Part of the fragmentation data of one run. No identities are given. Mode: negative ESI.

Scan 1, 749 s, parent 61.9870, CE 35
61.9953 25
61.9872 100

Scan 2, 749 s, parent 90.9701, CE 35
90.9702 100
74.9896 10
59.9661 1
50.9704 1
50.0025 6

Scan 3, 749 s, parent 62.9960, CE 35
62.9962 100
60.9920 1

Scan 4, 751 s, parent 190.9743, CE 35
190.9743 100
164.9388 3
150.9585 1
134.9805 1
132.9833 1
90.9703 1
74.9926 1

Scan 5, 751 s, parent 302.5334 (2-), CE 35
564.0709 3
563.0682 32
494.0475 21
380.0157 5
362.0058 7
341.9783 3
323.0292 3
300.0490 11
282.0385 34
276.9431 8
272.9578 11
262.0131 4
250.9631 20
249.9656 3
244.0015 3
240.0281 3
223.1403 3
176.9352 12
158.9246 37
111.0189 100
96.9684 24
78.9579 76

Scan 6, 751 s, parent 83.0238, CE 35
83.0239 100
77.0624 1
66.0725 1
65.0133 1
64.9919 1
63.9626 1
59.9934 1
57.0753 1
56.0004 1

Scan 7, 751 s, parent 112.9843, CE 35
112.9845 3
68.9946 100

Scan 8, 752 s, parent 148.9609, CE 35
148.9610 100
90.9702 1
75.9934 2
74.9926 58

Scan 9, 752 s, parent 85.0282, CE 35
85.0283 100
65.0237 2

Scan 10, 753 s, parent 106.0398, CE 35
106.0400 100
79.0290 1
65.0133 14
64.0181 10
59.9953 2

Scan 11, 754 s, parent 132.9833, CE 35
132.9834 100
106.0399 1
93.0002 2
91.0290 1
74.9926 7

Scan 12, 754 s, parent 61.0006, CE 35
60.9919 100

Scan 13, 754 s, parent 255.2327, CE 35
255.2331 100
250.9399 1
242.9334 1
241.9346 1
241.9226 2
229.9435 1
228.9438 1
228.9332 1
207.9484 2
172.9763 1
74.9926 2

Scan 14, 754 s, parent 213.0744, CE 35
213.0783 100
157.0156 2
156.0117 2
149.1157 11
148.1123 2
147.1001 8
146.0970 1
142.0043 5
141.0007 3
137.0464 2
136.0429 2
93.0528 3
92.0494 3
66.9649 1
65.9685 1
64.9691 19
63.9613 9

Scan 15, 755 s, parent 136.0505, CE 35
136.0506 100
133.9841 21
118.0401 39
117.9595 13
109.0397 44
106.0401 18
96.0319 34
94.9324 13
94.0400 23
81.0445 14
80.0153 14
76.9902 15
67.0290 23
65.0134 19
60.0705 12
53.0014 13

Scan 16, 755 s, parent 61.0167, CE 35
60.9919 100

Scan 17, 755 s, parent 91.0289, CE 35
91.0290 100
74.9896 92
72.9049 5
59.9662 10
50.0025 23

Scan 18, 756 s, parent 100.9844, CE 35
74.9926 100
60.9919 31
58.0286 32
57.0334 38
56.9945 58

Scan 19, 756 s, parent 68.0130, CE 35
68.0130 100
65.9974 2
52.9677 1
50.0024 33

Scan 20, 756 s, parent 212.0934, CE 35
156.0117 19
148.1123 61
146.0967 36
141.0006 40
136.0428 23
134.0273 4
93.0333 4
92.0494 29
64.9691 100
63.9613 50

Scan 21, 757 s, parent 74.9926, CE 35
74.9926 100

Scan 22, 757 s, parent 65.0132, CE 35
65.0133 100
64.9691 1
64.0055 3

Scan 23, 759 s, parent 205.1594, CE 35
205.1594 100
189.1278 1
180.0148 1
122.9745 1
121.9444 1
120.9441 10
74.9926 1

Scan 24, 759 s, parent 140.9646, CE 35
74.9926 100
63.9613 5

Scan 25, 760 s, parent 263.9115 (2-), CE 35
310.4507 12
272.9176 19
263.9122 39
260.4269 12
259.9267 26
259.4284 23
251.4228 26
250.9342 15
250.9222 100
246.9364 12
238.4331 39
237.9329 84
237.9209 13
228.9271 22
225.4431 35
224.9533 13
224.9424 88
223.9543 13
216.4381 23
215.9374 65
202.9476 33
94.9795 16

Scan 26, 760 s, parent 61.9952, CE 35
61.9952 26
61.9872 100

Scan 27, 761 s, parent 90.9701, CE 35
90.9702 100
85.0504 1
74.9896 13
59.9661 1
57.9744 1
50.0025 5

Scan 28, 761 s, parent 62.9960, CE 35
62.9962 100
60.9919 1

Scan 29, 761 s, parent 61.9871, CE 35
61.9952 28
61.9872 100

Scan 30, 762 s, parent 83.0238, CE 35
83.0239 100
80.0919 1
65.0134 1
64.9007 1

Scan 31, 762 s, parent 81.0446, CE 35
81.0446 100
78.9579 17
65.0133 16
64.0181 6

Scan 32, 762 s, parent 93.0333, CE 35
93.0334 100
90.9702 2
74.9896 2
73.0104 4
66.0167 1
65.9974 2
65.0384 2
65.0133 4

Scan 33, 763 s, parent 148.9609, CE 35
148.9610 100
106.0399 2
75.9934 2
74.9926 59

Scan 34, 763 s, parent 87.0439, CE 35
87.0440 100
77.0893 3
60.0012 3
59.9583 4

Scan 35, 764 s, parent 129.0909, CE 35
129.0911 100
125.1384 11
85.0285 14
53.9713 12

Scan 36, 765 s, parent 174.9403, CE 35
174.9405 14
156.9432 3
149.9617 3
148.9611 100
148.0508 7
134.9808 42
134.0350 11
133.9843 3
133.0511 4
133.0397 5
132.9834 5
121.0395 3
113.1436 2
106.0400 6
105.0446 3
90.9701 3
82.8766 2
76.9902 10
75.9932 3
74.9926 35
67.0289 2
65.0133 5

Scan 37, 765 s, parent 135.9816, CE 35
135.9817 100
133.9841 6
118.0400 10
109.0398 6
106.0397 4
96.0316 10
95.0239 7
75.9934 6
67.0290 8
65.0133 7
63.9612 7

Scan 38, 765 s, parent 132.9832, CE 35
132.9834 100
93.0001 1
74.9926 9
65.0132 1

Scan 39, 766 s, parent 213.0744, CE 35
213.0781 100
157.0152 2
156.0117 1
149.1156 13
148.1124 2
147.1000 8
146.0967 1
142.0043 5
141.0007 4
137.0464 2
136.0429 3
94.0368 1
93.0527 3
93.0334 1
92.0494 3
66.9648 1
65.9685 1
64.9691 21
63.9613 10

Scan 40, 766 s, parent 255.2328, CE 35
255.2331 100
250.9397 1
242.9217 1
241.9341 1
241.9230 1
229.9430 1
228.9336 1
219.1881 2
215.9543 1
215.9436 1
207.9484 1
194.9591 1
172.9764 1
74.9926 1

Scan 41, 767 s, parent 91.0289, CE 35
91.0290 86
74.9896 100
59.9662 5
50.0024 18

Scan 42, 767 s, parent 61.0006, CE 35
60.9919 100

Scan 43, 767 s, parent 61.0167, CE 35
60.9919 100

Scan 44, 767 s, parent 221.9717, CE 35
221.9719 80
208.9469 4
195.9924 100
191.9735 2
177.9815 7
149.9865 4
122.0238 2
99.9705 10
90.9702 75
78.0337 3
74.9927 6

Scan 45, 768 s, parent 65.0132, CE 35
65.0133 100
64.9691 1
64.0055 2
63.9612 1

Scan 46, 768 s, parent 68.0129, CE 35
68.0130 100
65.9973 3
65.0061 1
50.0024 31

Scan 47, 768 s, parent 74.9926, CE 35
74.9926 100

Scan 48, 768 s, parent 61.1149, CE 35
60.9919 100

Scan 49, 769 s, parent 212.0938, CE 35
156.0117 20
148.1124 60
146.0967 38
141.0007 40
136.0429 21
134.0273 4
93.0335 4
92.0494 29
64.9691 100
63.9613 47

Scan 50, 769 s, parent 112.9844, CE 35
112.9844 4
68.9946 100

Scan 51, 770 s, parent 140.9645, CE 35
75.9934 2
74.9926 100
63.9613 5

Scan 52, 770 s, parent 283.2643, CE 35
283.2643 100
269.9301 1
269.9040 1
256.9464 2
243.8452 1
236.1181 1
230.9671 1
204.9657 1
204.8902 1
190.9746 1
167.0570 1
120.9439 1
101.9269 1
94.8792 1
74.9927 1

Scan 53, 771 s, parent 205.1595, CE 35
205.1594 100
189.1277 1
180.0146 6
162.9547 1
162.0040 1
122.9746 2
121.9448 2
120.9441 25
94.9796 1
74.9926 2

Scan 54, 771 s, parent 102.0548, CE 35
102.0549 100
73.0283 66
66.0280 5
60.0887 5
59.9584 5

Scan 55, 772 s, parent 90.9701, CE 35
90.9702 100
74.9896 12
71.1045 1
71.0374 1
50.0024 1

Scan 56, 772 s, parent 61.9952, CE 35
61.9952 26
61.9872 100

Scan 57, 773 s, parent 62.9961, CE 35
62.9962 100
60.9919 1

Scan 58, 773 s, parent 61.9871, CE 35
61.9952 27
61.9872 100

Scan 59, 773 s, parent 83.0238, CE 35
83.0239 100
72.9293 1
65.0133 1
56.0004 1

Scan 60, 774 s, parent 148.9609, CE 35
148.9610 100
75.9934 1
74.9926 59

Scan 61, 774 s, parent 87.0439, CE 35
87.0440 100
80.8227 3
77.0884 3
73.3809 3
70.7883 3
70.6698 3
67.7567 3
62.4231 3
58.9038 3
57.3021 3

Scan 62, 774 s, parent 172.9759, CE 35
172.9762 91
154.9589 5
154.9465 28
146.0350 3
133.9842 3
132.9834 100
132.0558 10
131.0352 3
119.0240 4
106.0400 3
91.0289 3
90.9702 13
81.0446 2
74.9926 47
65.0133 5

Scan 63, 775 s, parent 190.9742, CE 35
190.9743 100
164.9388 4
150.9585 1
132.9834 2
90.9703 1
78.9579 1
74.9926 1

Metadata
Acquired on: Q Exactive
Material: standard mix of compounds in water
Run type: standard
Method: HILIC negative mode DDA
Sample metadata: chromatography: HILIC; SeQuant ZIC- pHILIC (150 x 2.1mm,5um); sample source: Standards
Dataset: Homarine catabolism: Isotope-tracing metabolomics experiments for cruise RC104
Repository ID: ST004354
